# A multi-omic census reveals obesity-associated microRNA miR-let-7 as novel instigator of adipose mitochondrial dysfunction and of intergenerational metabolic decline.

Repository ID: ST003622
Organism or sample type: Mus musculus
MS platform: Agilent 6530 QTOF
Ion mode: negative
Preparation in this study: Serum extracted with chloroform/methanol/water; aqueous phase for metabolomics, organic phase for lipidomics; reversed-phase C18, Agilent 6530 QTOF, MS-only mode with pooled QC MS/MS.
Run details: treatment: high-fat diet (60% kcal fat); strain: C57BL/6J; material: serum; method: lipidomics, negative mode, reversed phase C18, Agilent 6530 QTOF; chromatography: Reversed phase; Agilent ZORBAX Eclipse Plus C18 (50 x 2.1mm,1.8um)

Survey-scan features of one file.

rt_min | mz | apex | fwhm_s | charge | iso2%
14.27 | 1029.026 | 1.5e3 | 23 | - | -
14.27 | 142.118 | 1.4e3 | 10 | - | -
14.27 | 241.097 | 1.4e3 | 12 | - | -
14.27 | 520.910 | 1.2e3 | 6 | - | -
14.27 | 963.030 | 1.2e3 | 23 | - | -
14.28 | 239.001 | 1.4e3 | 5 | - | -
14.28 | 624.972 | 1.1e3 | 6 | - | -
14.29 | 547.013 | 1.2e3 | 3 | - | -
14.30 | 113.074 | 2.9e3 | 8 | - | -
14.30 | 170.007 | 1.2e3 | 4 | - | -
14.31 | 101.004 | 2.5e3 | 7 | - | -
14.31 | 447.018 | 3.2e3 | 6 | - | -
14.32 | 101.000 | 2.6e3 | 4 | - | -
14.32 | 203.104 | 1.2e3 | 7 | - | -
14.33 | 445.990 | 1.3e3 | 8 | - | -
14.35 | 859.011 | 1.3e3 | 6 | - | -
14.35 | 1059.032 | 1.1e3 | 3 | - | -
14.36 | 520.971 | 1.7e3 | 6 | - | -
14.36 | 422.999 | 1.2e3 | 5 | - | -
14.38 | 732.993 | 1.3e3 | 3 | - | -
14.39 | 551.217 | 3.0e3 | 4 | - | -
14.39 | 301.006 | 1.3e3 | 7 | - | -
14.39 | 169.061 | 1.2e3 | 10 | - | -
14.41 | 1161.013 | 1.1e3 | 18 | - | -
14.42 | 179.062 | 1.3e3 | 13 | - | -
14.43 | 446.982 | 2.9e3 | 3 | - | -
14.46 | 367.033 | 1.1e3 | 8 | - | -
14.46 | 198.047 | 1.2e3 | 2 | - | -
